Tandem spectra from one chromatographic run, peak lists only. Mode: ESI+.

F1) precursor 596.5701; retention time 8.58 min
147.1043 / 11
175.1357 / 10
177.1101 / 25
203.1789 / 11
221.1398 / 23
223.1336 / 11
261.1805 / 11
269.2618 / 11
277.2426 / 12
283.1745 / 15
293.1858 / 10
327.2007 / 55
341.3404 / 20
406.3609 / 11
425.3354 / 17
579.4855 / 100
580.4863 / 82
581.4786 / 18
581.5334 / 11
593.3860 / 12
593.5002 / 11
594.4138 / 14

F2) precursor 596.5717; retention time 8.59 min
107.0879 / 4
117.0894 / 5
133.0844 / 12
177.1136 / 17
221.1342 / 9
239.1533 / 5
265.1709 / 7
280.2501 / 4
283.1785 / 6
327.2014 / 18
341.3401 / 16
385.3694 / 11
386.3757 / 4
405.3524 / 8
423.3798 / 5
578.4483 / 6
579.4812 / 100
580.4832 / 44
581.4809 / 16
582.4832 / 5
593.4500 / 4
594.5008 / 7

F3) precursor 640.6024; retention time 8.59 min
133.0828 / 28
177.1139 / 17
209.0764 / 13
220.1795 / 13
221.1368 / 13
228.1064 / 12
335.2762 / 18
337.0990 / 13
341.3383 / 17
371.2248 / 23
372.2318 / 15
386.7823 / 13
411.3561 / 16
423.3616 / 25
424.3643 / 16
590.4738 / 15
603.4487 / 13
609.4818 / 12
623.5119 / 100
624.5151 / 29
625.5090 / 18
638.4053 / 13

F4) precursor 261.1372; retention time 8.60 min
123.0823 / 100
139.0805 / 83
209.1512 / 83
243.2320 / 91
259.0893 / 65

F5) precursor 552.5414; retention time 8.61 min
115.1098 / 5
133.0852 / 6
173.1544 / 4
177.1135 / 6
209.1137 / 4
214.1551 / 7
221.1350 / 7
231.1938 / 4
239.1467 / 3
265.1661 / 4
283.1758 / 23
284.1768 / 4
297.3104 / 5
341.3383 / 18
342.3600 / 4
385.3632 / 7
447.4077 / 3
527.5010 / 3
535.4556 / 100
536.4628 / 39
537.4613 / 10
542.3869 / 4

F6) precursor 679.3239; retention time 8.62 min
93.0713 / 4
103.0749 / 4
119.0873 / 4
185.1337 / 5
194.9012 / 4
215.0116 / 4
227.1990 / 4
283.2673 / 6
287.2365 / 5
295.2340 / 5
324.2639 / 4
331.2652 / 5
337.1037 / 53
338.1094 / 10
347.2536 / 5
365.1357 / 100
365.2016 / 4
366.1398 / 36
367.1391 / 4
669.4389 / 4
676.4813 / 5
677.4490 / 9

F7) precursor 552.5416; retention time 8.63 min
107.0900 / 4
133.0851 / 19
135.1167 / 4
173.1540 / 6
177.1120 / 11
185.1277 / 5
214.1520 / 7
235.1937 / 4
239.1530 / 4
265.1657 / 4
283.1746 / 28
284.1801 / 4
297.3102 / 4
341.3364 / 5
385.3645 / 7
389.7874 / 4
516.4744 / 5
535.1551 / 5
535.4567 / 100
536.4598 / 43
537.4532 / 5
537.4866 / 8

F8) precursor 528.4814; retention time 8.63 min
97.0648 / 9
107.0859 / 10
113.0556 / 10
117.0706 / 9
119.0895 / 10
131.0811 / 14
135.0789 / 13
167.1055 / 19
192.1090 / 12
209.1166 / 63
227.1274 / 28
257.1772 / 10
313.2843 / 9
395.3263 / 10
472.3814 / 9
493.3907 / 100
494.3947 / 32
495.3911 / 17
511.3999 / 63
512.3994 / 18
513.4092 / 12
526.4271 / 14

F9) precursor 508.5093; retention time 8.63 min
107.0715 / 4
109.9004 / 3
133.0857 / 20
155.1828 / 6
167.1057 / 4
177.1111 / 17
193.1270 / 4
209.1098 / 5
227.1273 / 5
239.1505 / 31
266.2498 / 6
297.3157 / 4
341.3385 / 11
342.3397 / 4
385.3685 / 6
386.3808 / 5
447.4044 / 4
491.4302 / 100
492.4340 / 45
493.4352 / 13
502.8931 / 3
505.3637 / 3

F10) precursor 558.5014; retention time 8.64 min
99.0791 / 29
105.0688 / 34
109.1056 / 43
117.0909 / 37
147.1167 / 32
151.1095 / 31
173.1493 / 31
175.1343 / 37
185.1149 / 32
193.1233 / 32
196.0995 / 32
211.1342 / 35
243.1452 / 34
249.1376 / 34
251.2479 / 40
323.2565 / 31
325.2692 / 40
333.0881 / 34
338.1001 / 31
464.3862 / 32
523.3970 / 53
556.4611 / 100

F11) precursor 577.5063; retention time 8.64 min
117.0914 / 24
123.0823 / 15
159.1436 / 18
173.1530 / 33
189.1676 / 15
227.2009 / 22
231.1940 / 17
243.1729 / 15
261.1194 / 16
268.2097 / 15
275.1674 / 27
293.2151 / 24
298.7399 / 27
337.1108 / 41
427.2962 / 22
559.4839 / 16
568.9290 / 100
569.4330 / 80
571.4060 / 22
572.3994 / 17
574.4072 / 19
575.4183 / 22

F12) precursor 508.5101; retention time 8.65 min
127.1467 / 2
133.0866 / 17
177.1124 / 9
193.1229 / 3
239.1485 / 27
240.1507 / 3
297.3123 / 2
341.3394 / 7
342.3459 / 4
385.3663 / 5
403.3763 / 3
491.4305 / 100
492.4333 / 33
493.4327 / 7

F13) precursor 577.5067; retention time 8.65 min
115.1105 / 47
116.1175 / 13
117.0930 / 12
173.1528 / 45
227.1980 / 14
231.1940 / 25
232.1995 / 13
233.1751 / 12
261.1078 / 13
269.7187 / 16
298.7419 / 17
327.7619 / 14
337.1057 / 24
371.2437 / 12
405.3136 / 14
568.9296 / 94
569.4333 / 100
569.9367 / 37
570.4369 / 14
571.4183 / 17
571.9073 / 17
575.4725 / 21

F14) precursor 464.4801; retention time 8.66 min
133.0853 / 10
141.1116 / 2
151.0942 / 3
169.1927 / 2
177.1097 / 5
195.1218 / 25
196.1269 / 4
211.2487 / 2
225.2238 / 2
243.2011 / 2
255.2676 / 5
277.2857 / 3
297.3185 / 3
341.3385 / 7
375.3637 / 2
385.3682 / 2
413.3772 / 2
447.4039 / 100
448.4080 / 24
449.4061 / 6
450.4176 / 2
461.3374 / 2

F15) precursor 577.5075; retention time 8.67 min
115.1098 / 22
117.0921 / 13
159.1361 / 7
173.1531 / 43
174.1571 / 9
175.1342 / 8
231.1929 / 19
233.1749 / 16
269.7178 / 14
270.2181 / 7
298.7399 / 15
299.2414 / 8
327.7602 / 11
337.1013 / 10
365.1320 / 7
568.9324 / 100
569.4342 / 82
569.9368 / 40
570.4438 / 7
571.4096 / 19
571.9122 / 23
572.4142 / 12

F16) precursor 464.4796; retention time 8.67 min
111.1155 / 4
113.1305 / 4
125.1313 / 2
133.0865 / 11
151.0967 / 4
177.1106 / 9
195.1224 / 43
196.1236 / 4
197.1284 / 2
197.2289 / 2
226.9549 / 2
253.2899 / 2
256.2724 / 2
259.2497 / 2
341.3444 / 4
403.3767 / 2
404.3994 / 2
446.3715 / 4
447.4044 / 100
448.4083 / 31
449.4044 / 5
462.3674 / 4

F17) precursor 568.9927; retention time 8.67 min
115.0730 / 16
115.1108 / 62
117.0895 / 18
173.1530 / 100
174.1527 / 32
175.1317 / 34
176.1369 / 15
185.1339 / 17
214.1519 / 22
231.1955 / 46
233.1749 / 39
269.7167 / 47
270.2205 / 18
272.2007 / 15
289.2351 / 18
298.7413 / 29
299.2370 / 28
301.2122 / 16
327.7564 / 36
347.2867 / 20
429.2863 / 25
463.3635 / 16

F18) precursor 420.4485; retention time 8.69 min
95.0906 / 5
97.0276 / 5
113.1360 / 5
121.0658 / 5
125.1288 / 6
133.0836 / 33
135.1021 / 6
149.0233 / 6
151.0966 / 71
152.0998 / 13
155.1062 / 5
233.1917 / 6
297.2569 / 5
325.1241 / 6
337.1051 / 8
341.3385 / 8
359.3664 / 5
377.3178 / 5
403.3772 / 100
404.3823 / 25
405.3543 / 5
418.2224 / 5

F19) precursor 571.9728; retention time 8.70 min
115.1119 / 42
117.0911 / 30
173.1537 / 100
174.1592 / 30
214.1555 / 57
231.1957 / 53
233.1746 / 30
243.1741 / 40
269.7179 / 41
270.2193 / 37
272.1956 / 35
298.7384 / 36
301.2210 / 19
301.7163 / 16
337.1028 / 19
347.2817 / 24
405.3192 / 23
406.3242 / 19
568.9312 / 80
569.4325 / 90
569.9345 / 24
570.4371 / 21

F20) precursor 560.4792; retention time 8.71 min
115.0737 / 13
115.1122 / 24
117.0902 / 34
173.1552 / 100
174.1554 / 19
175.1322 / 41
231.1947 / 58
232.1885 / 9
233.1732 / 52
255.2306 / 10
262.1955 / 10
262.2177 / 11
291.2163 / 29
309.2302 / 11
314.3083 / 11
347.2761 / 14
349.2595 / 17
407.2961 / 10
465.3454 / 16
484.3492 / 11
523.3830 / 10
557.4480 / 12

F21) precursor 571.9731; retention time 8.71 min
115.1114 / 37
117.0907 / 31
173.1539 / 95
174.1591 / 27
175.1328 / 24
214.1552 / 23
231.1946 / 50
233.1733 / 33
241.1992 / 19
243.1756 / 32
269.7183 / 38
272.1975 / 28
298.7407 / 21
299.2400 / 20
301.2151 / 21
327.7590 / 14
328.2582 / 15
337.1041 / 13
568.9332 / 51
569.4359 / 100
569.9359 / 41
570.4484 / 23

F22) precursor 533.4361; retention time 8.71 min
109.0620 / 62
127.1433 / 75
153.0920 / 84
155.1012 / 78
191.1143 / 75
227.1915 / 75
231.2101 / 72
243.1732 / 72
263.1637 / 66
266.2434 / 91
280.2769 / 91
284.2943 / 69
296.2615 / 78
297.2602 / 78
313.3231 / 78
314.2722 / 78
401.2906 / 66
403.9078 / 75
407.3035 / 66
518.4755 / 69
531.3647 / 84
531.4064 / 100

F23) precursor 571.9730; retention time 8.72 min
115.1113 / 42
117.0904 / 28
173.1534 / 100
174.1574 / 21
214.1542 / 27
231.1949 / 36
232.1973 / 14
241.1986 / 15
243.1760 / 30
269.7190 / 27
270.2206 / 20
272.1976 / 23
298.7395 / 20
299.2406 / 21
301.2164 / 19
337.1017 / 15
347.2806 / 17
405.3214 / 18
568.9328 / 70
569.4341 / 81
569.9354 / 46
570.4387 / 18

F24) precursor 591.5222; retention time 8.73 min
191.1856 / 24
227.1998 / 55
255.2314 / 34
280.1809 / 25
283.2646 / 26
316.2473 / 22
323.3444 / 28
333.2114 / 32
401.3501 / 22
568.9175 / 27
580.9052 / 24
582.9440 / 50
583.4533 / 43
583.9498 / 31
584.4670 / 24
586.4221 / 23
587.9135 / 100
588.4115 / 69
588.9041 / 73
588.9672 / 24
589.4115 / 64
589.9084 / 35

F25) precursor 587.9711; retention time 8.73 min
95.0847 / 25
115.1117 / 36
155.1077 / 30
173.1180 / 64
209.1166 / 23
295.2225 / 100
313.2433 / 28
335.2166 / 43
365.0876 / 24
411.3712 / 32
551.4709 / 51
553.4403 / 25
568.9318 / 23
579.1023 / 25
579.3961 / 92
579.9022 / 36
580.4107 / 46
580.9088 / 36
582.9426 / 28
583.4550 / 24
585.4195 / 30
585.5317 / 27

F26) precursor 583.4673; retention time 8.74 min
115.1114 / 5
173.1146 / 4
173.1523 / 14
174.1588 / 5
214.1559 / 6
231.1955 / 6
243.1732 / 4
272.1955 / 6
272.6977 / 4
295.2246 / 4
301.2165 / 6
485.3442 / 4
563.3761 / 4
571.4106 / 8
571.9119 / 16
572.4133 / 12
572.9207 / 4
579.9236 / 62
580.4252 / 100
580.9265 / 79
581.4302 / 21
581.9283 / 7

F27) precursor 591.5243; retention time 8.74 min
109.0577 / 16
155.1088 / 15
171.1334 / 15
227.1994 / 37
228.2024 / 23
231.1904 / 22
232.1147 / 16
249.2096 / 15
270.2191 / 15
283.2586 / 22
298.7392 / 18
335.2209 / 57
569.9707 / 15
578.7767 / 15
579.8865 / 25
583.9425 / 21
587.9041 / 25
588.4111 / 47
588.9075 / 100
589.4327 / 29
589.8782 / 15
589.9156 / 22

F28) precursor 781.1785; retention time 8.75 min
97.0667 / 16
117.0904 / 22
173.1538 / 29
175.1371 / 29
233.1723 / 21
255.2294 / 37
256.2456 / 16
283.2582 / 17
337.1052 / 42
365.1358 / 100
366.1382 / 20
465.3739 / 46
466.3347 / 18
466.3695 / 20
659.4706 / 19
678.4614 / 16
749.5535 / 20
777.6040 / 27
778.5528 / 17
778.5905 / 22
778.6574 / 46
779.6279 / 33

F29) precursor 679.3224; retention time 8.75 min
191.0591 / 3
217.1188 / 3
221.1571 / 3
238.1944 / 3
283.2673 / 4
288.1368 / 3
336.8032 / 3
337.0441 / 3
337.1048 / 42
338.1057 / 10
338.3339 / 3
339.1072 / 4
365.1341 / 100
366.1372 / 16
367.1371 / 5
647.3939 / 3
665.5165 / 3
675.5240 / 4
676.4849 / 4
676.6111 / 7
677.4639 / 7
677.5238 / 4

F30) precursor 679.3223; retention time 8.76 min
117.0929 / 4
121.0677 / 4
147.0707 / 3
159.1183 / 4
189.9558 / 4
214.1552 / 4
233.1761 / 4
253.1011 / 4
283.2619 / 6
284.2741 / 4
298.2788 / 3
299.0485 / 4
337.1045 / 53
338.1089 / 16
365.1360 / 100
366.1388 / 36
367.1539 / 3
383.2083 / 3
452.3560 / 5
677.0533 / 3
677.4771 / 3
677.6129 / 6

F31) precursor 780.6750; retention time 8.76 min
115.1102 / 24
117.0914 / 25
119.0156 / 19
173.1562 / 22
175.1283 / 24
231.1961 / 62
233.1728 / 24
255.2345 / 32
283.2599 / 30
311.2110 / 28
315.2190 / 19
337.1002 / 57
360.2483 / 18
365.1335 / 100
374.2011 / 18
430.3236 / 20
443.8372 / 18
485.3467 / 25
763.6548 / 18
777.5299 / 23
778.5571 / 32
778.6772 / 55

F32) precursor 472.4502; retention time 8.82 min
97.0638 / 14
121.1029 / 9
125.0592 / 49
126.0635 / 10
129.0539 / 9
140.1566 / 9
143.0697 / 100
144.0938 / 9
149.0233 / 9
152.1513 / 10
169.1126 / 10
175.0128 / 14
185.1555 / 9
201.1514 / 10
223.1934 / 9
226.2605 / 12
261.1057 / 14
295.3004 / 36
296.2998 / 12
437.3615 / 34
455.3716 / 85
456.3767 / 12

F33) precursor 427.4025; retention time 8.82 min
121.0995 / 5
127.0816 / 9
145.0979 / 8
159.0734 / 5
161.0952 / 7
173.0951 / 8
177.1661 / 5
183.1373 / 6
189.1704 / 5
193.1510 / 5
195.1180 / 7
213.0977 / 6
229.1859 / 7
239.1763 / 7
241.1652 / 6
269.1883 / 11
269.2366 / 5
289.2588 / 9
407.3278 / 17
409.3473 / 100
410.3511 / 21
425.3787 / 13

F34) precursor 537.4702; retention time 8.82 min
169.1436 / 34
171.1029 / 31
173.1491 / 31
181.1087 / 40
189.0911 / 33
201.1689 / 34
205.1250 / 33
226.1080 / 31
235.1359 / 31
241.1003 / 34
247.1645 / 33
255.1657 / 34
261.1806 / 31
284.2953 / 95
291.2167 / 31
344.3293 / 36
477.3544 / 64
477.3992 / 36
503.4038 / 63
503.4955 / 36
517.4767 / 34
535.3937 / 100

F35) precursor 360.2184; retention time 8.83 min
105.0339 / 48
163.0755 / 100
164.0793 / 14
279.1895 / 2

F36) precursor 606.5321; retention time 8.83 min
115.1105 / 15
117.0899 / 16
171.1380 / 21
173.1569 / 30
175.1336 / 15
231.1948 / 18
233.1775 / 14
261.1077 / 27
269.2490 / 17
269.7217 / 26
283.2552 / 13
298.7390 / 24
356.7765 / 15
365.1354 / 21
366.1417 / 21
367.1324 / 15
597.9515 / 100
598.4565 / 78
598.9541 / 49
600.9446 / 23
604.4551 / 16
604.5532 / 22

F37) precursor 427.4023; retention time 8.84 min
109.0994 / 11
121.1007 / 12
123.1243 / 10
131.0447 / 10
145.0984 / 13
161.0960 / 13
192.0941 / 9
199.1070 / 10
203.1815 / 9
205.1991 / 9
213.1616 / 12
238.0873 / 9
270.1957 / 10
312.2330 / 9
326.2939 / 9
341.2848 / 11
407.3637 / 14
409.3458 / 100
410.3493 / 53
411.3531 / 12
424.4491 / 21
425.3792 / 12

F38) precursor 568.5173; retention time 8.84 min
115.1129 / 14
123.0839 / 16
125.0982 / 13
133.1024 / 14
139.1107 / 18
145.1003 / 14
151.1149 / 25
153.0937 / 22
167.1040 / 15
173.1550 / 23
183.1038 / 13
185.1393 / 15
195.1023 / 41
196.1034 / 15
213.1103 / 28
259.1707 / 14
277.1793 / 66
278.1788 / 13
279.2061 / 13
280.1870 / 13
295.1897 / 100
296.1957 / 53

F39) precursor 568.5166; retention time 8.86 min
123.0779 / 8
125.0970 / 9
133.0983 / 8
135.0789 / 6
139.1110 / 7
151.1135 / 11
153.0928 / 11
167.1043 / 9
195.1007 / 22
196.1059 / 8
231.2045 / 9
259.1701 / 15
265.2223 / 5
277.1804 / 27
278.1857 / 11
279.1925 / 8
295.1906 / 100
296.1928 / 16
297.1974 / 6
485.3820 / 7
533.4327 / 7
535.4413 / 5

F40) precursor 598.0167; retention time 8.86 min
115.1115 / 49
117.0921 / 38
159.1122 / 15
173.1537 / 100
231.1931 / 43
233.1735 / 20
243.1738 / 25
269.7185 / 42
270.2246 / 29
272.1980 / 21
295.1876 / 33
298.7351 / 36
301.7171 / 20
307.2551 / 16
327.7639 / 23
328.2648 / 22
357.2809 / 19
365.2777 / 18
565.4420 / 16
595.4319 / 32
595.4686 / 28
596.4912 / 54

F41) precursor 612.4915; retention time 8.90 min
116.1128 / 3
117.0903 / 3
173.1538 / 7
185.1327 / 4
214.1534 / 6
231.1947 / 3
243.1746 / 6
272.1974 / 7
301.2167 / 5
301.7188 / 3
369.2617 / 3
423.3609 / 8
424.3649 / 4
600.4319 / 11
600.9339 / 8
601.4393 / 7
601.9342 / 3
608.9471 / 60
609.4475 / 100
609.9494 / 66
610.4506 / 32
610.9501 / 5

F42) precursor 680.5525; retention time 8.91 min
251.0490 / 6
261.1088 / 17
285.2216 / 5
327.0771 / 18
328.0784 / 12
337.1053 / 53
338.1061 / 9
365.1349 / 100
366.1389 / 18
383.1397 / 43
384.1441 / 14
439.2021 / 30
440.2082 / 13
495.2695 / 9
496.2654 / 8
607.3918 / 10
663.4521 / 60
663.6207 / 5
664.4601 / 33
665.4638 / 13
677.4476 / 6
680.5562 / 12

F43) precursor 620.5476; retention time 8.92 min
101.0981 / 15
115.1086 / 26
173.1533 / 30
251.1597 / 15
262.2548 / 15
263.1217 / 15
269.0766 / 15
272.2070 / 15
335.2179 / 21
365.1388 / 15
371.1994 / 15
385.3447 / 15
540.3145 / 15
608.9343 / 27
612.4879 / 20
616.9319 / 35
617.2814 / 16
617.4426 / 59
617.9413 / 100
618.4382 / 46
618.4974 / 63
618.5683 / 20

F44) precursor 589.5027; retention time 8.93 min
115.1114 / 21
117.0912 / 12
159.1391 / 7
173.1157 / 13
173.1537 / 100
174.1537 / 16
175.1333 / 24
231.1947 / 24
233.1753 / 30
234.1760 / 11
289.2320 / 9
291.2152 / 28
335.2179 / 9
337.1050 / 6
349.2558 / 15
407.3001 / 10
465.3415 / 7
541.3862 / 8
552.4714 / 8
581.4195 / 9
587.4041 / 8
587.7448 / 7

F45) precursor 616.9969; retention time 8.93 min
143.1121 / 34
173.1527 / 64
231.2057 / 39
269.2438 / 51
309.2755 / 42
335.1925 / 45
363.3649 / 36
365.1379 / 40
411.3606 / 100
448.3268 / 35
579.4663 / 37
608.4211 / 60
608.9166 / 40
611.9665 / 66
612.4726 / 58
612.9153 / 60
613.4291 / 88
614.4260 / 41
614.4912 / 36
614.5645 / 57
615.4062 / 43
615.4562 / 51

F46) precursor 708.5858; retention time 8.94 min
251.0460 / 6
307.1090 / 4
318.2235 / 4
327.0788 / 14
328.0831 / 6
364.2903 / 4
365.1339 / 100
366.1405 / 21
367.1404 / 8
383.1381 / 22
384.1452 / 8
439.2050 / 31
440.2025 / 11
495.2662 / 21
496.2676 / 13
607.3900 / 14
608.3870 / 5
663.4495 / 61
664.4591 / 21
665.4584 / 7
705.5318 / 9
706.5485 / 6

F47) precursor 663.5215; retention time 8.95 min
109.1013 / 8
115.1122 / 8
171.0832 / 8
251.0456 / 24
252.0415 / 8
307.1109 / 15
327.0783 / 85
328.0778 / 23
383.1400 / 100
384.1416 / 27
385.1474 / 8
439.2019 / 42
440.2058 / 10
495.2666 / 20
496.2709 / 12
551.3314 / 14
607.3869 / 57
608.3976 / 33
609.3976 / 11
660.4972 / 8
660.5704 / 10
661.4542 / 33

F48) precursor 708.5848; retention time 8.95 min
270.2486 / 7
281.2454 / 6
307.1068 / 6
327.0778 / 34
328.0813 / 9
365.1349 / 100
366.1394 / 31
367.1392 / 7
383.1391 / 39
384.1445 / 19
439.2036 / 46
440.2072 / 30
495.2658 / 42
496.2713 / 13
551.3327 / 6
607.3745 / 11
608.3951 / 6
663.4540 / 90
664.4545 / 39
665.4570 / 9
666.4691 / 6
692.5759 / 6

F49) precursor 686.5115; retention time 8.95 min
95.9669 / 50
105.0708 / 60
117.0896 / 52
135.1204 / 50
193.0928 / 52
206.1394 / 54
322.2726 / 54
331.2480 / 60
384.1365 / 56
403.2443 / 50
453.2743 / 71
469.3652 / 50
536.8609 / 52
601.4774 / 50
610.3967 / 58
649.4648 / 58
650.5699 / 65
665.4573 / 98
666.4563 / 79
679.9799 / 100
683.5461 / 60
684.4937 / 54

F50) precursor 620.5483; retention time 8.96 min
111.0434 / 22
115.1100 / 38
161.1337 / 23
173.1308 / 23
173.1596 / 48
269.2447 / 27
307.1417 / 23
309.1870 / 22
365.2343 / 25
424.3666 / 32
581.3772 / 29
606.5413 / 33
608.4218 / 24
611.9739 / 58
612.4723 / 35
616.9462 / 46
617.4333 / 91
617.9349 / 49
618.4305 / 100
618.4659 / 56
618.4933 / 58
618.9376 / 28

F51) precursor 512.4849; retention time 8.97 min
99.0438 / 20
101.0612 / 15
105.0686 / 6
113.0583 / 9
123.0733 / 6
129.0546 / 6
131.0907 / 6
133.1040 / 18
136.9966 / 6
147.1192 / 6
151.1123 / 7
153.1237 / 7
173.1474 / 10
175.1124 / 15
193.1210 / 31
194.1208 / 16
195.1467 / 6
211.1321 / 100
212.1340 / 25
353.2554 / 6
359.2788 / 6
379.3025 / 6

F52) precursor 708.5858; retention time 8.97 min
251.0505 / 5
307.1121 / 8
319.1246 / 5
327.0768 / 31
363.1753 / 5
365.1355 / 100
366.1388 / 22
383.1390 / 40
384.1428 / 17
385.1516 / 8
427.3136 / 5
439.2025 / 70
440.2018 / 18
441.2022 / 6
495.2638 / 53
496.2714 / 19
607.3932 / 12
663.4515 / 52
664.4551 / 33
665.4540 / 6
705.5055 / 6
706.5485 / 5

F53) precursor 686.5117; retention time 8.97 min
117.0907 / 47
125.0555 / 37
141.1137 / 36
157.1227 / 89
206.1391 / 40
215.1601 / 37
233.1819 / 54
250.1142 / 37
296.2903 / 37
305.2139 / 37
321.2487 / 60
328.0788 / 36
411.3576 / 43
440.1501 / 39
440.2065 / 40
441.2049 / 43
441.3564 / 39
496.2735 / 37
665.4590 / 70
666.4626 / 67
685.0074 / 56
686.5082 / 100

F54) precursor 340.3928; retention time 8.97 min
105.0328 / 41
135.1203 / 10
163.0746 / 100
203.9956 / 12
223.1424 / 12
323.2689 / 15
338.1079 / 85

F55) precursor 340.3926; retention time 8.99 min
105.0338 / 35
109.1034 / 23
112.0787 / 20
153.0943 / 20
163.0736 / 100
185.1282 / 18
257.1439 / 18
302.0647 / 18
337.1031 / 15
338.0723 / 24
338.1096 / 94
338.2021 / 19

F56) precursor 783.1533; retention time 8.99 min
115.1118 / 14
117.0898 / 9
173.1535 / 16
175.1351 / 4
232.1929 / 3
233.1766 / 7
255.2321 / 4
269.7192 / 3
270.2233 / 3
298.7375 / 3
337.0988 / 3
365.1355 / 7
366.1353 / 4
369.2567 / 3
429.2798 / 3
445.3178 / 3
772.0762 / 4
772.5821 / 4
779.5880 / 4
780.5933 / 100
781.0931 / 85
781.5945 / 54

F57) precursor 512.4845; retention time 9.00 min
99.0431 / 7
101.0604 / 10
102.0640 / 6
105.0687 / 8
113.0580 / 9
122.1115 / 5
129.0553 / 10
129.0922 / 5
133.1019 / 7
147.1167 / 7
161.0859 / 6
175.1118 / 13
177.1085 / 5
193.1210 / 30
194.1294 / 6
211.1330 / 100
212.1397 / 28
213.1458 / 16
248.1218 / 5
388.2149 / 5
479.4097 / 9
510.3884 / 10

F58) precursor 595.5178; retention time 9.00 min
115.1103 / 37
173.1541 / 77
175.1332 / 34
177.1119 / 28
213.1134 / 21
233.1736 / 59
247.1893 / 25
255.1549 / 30
261.2140 / 25
262.2484 / 20
277.1824 / 21
289.2339 / 27
291.2162 / 25
295.1899 / 100
296.1952 / 32
298.7354 / 22
313.1958 / 28
347.2816 / 28
348.2897 / 20
409.3423 / 20
593.4663 / 20
593.9273 / 63

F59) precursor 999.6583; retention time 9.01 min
117.9574 / 2
143.0074 / 3
161.1262 / 3
194.1165 / 3
199.0592 / 3
251.1628 / 3
291.2301 / 3
313.2983 / 2
335.1886 / 3
337.1048 / 100
337.2670 / 3
338.1064 / 26
339.1100 / 3
340.1139 / 3
495.2664 / 4
663.4541 / 4
685.4363 / 22
686.4482 / 9
686.5288 / 4
699.5255 / 3
910.1981 / 3
951.6852 / 3

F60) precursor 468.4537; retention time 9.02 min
107.0837 / 7
109.0972 / 7
111.0791 / 10
119.0808 / 8
121.0634 / 6
133.0805 / 6
135.1163 / 11
139.0731 / 13
147.0998 / 6
150.1394 / 6
153.0931 / 11
159.1151 / 9
165.1274 / 6
177.1286 / 31
178.1315 / 17
185.1311 / 6
195.1380 / 100
196.1402 / 14
421.3466 / 9
427.3577 / 8
433.3661 / 8
451.3752 / 11

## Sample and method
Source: Homo sapiens
Instrument: maXis
Material: skin swab
Data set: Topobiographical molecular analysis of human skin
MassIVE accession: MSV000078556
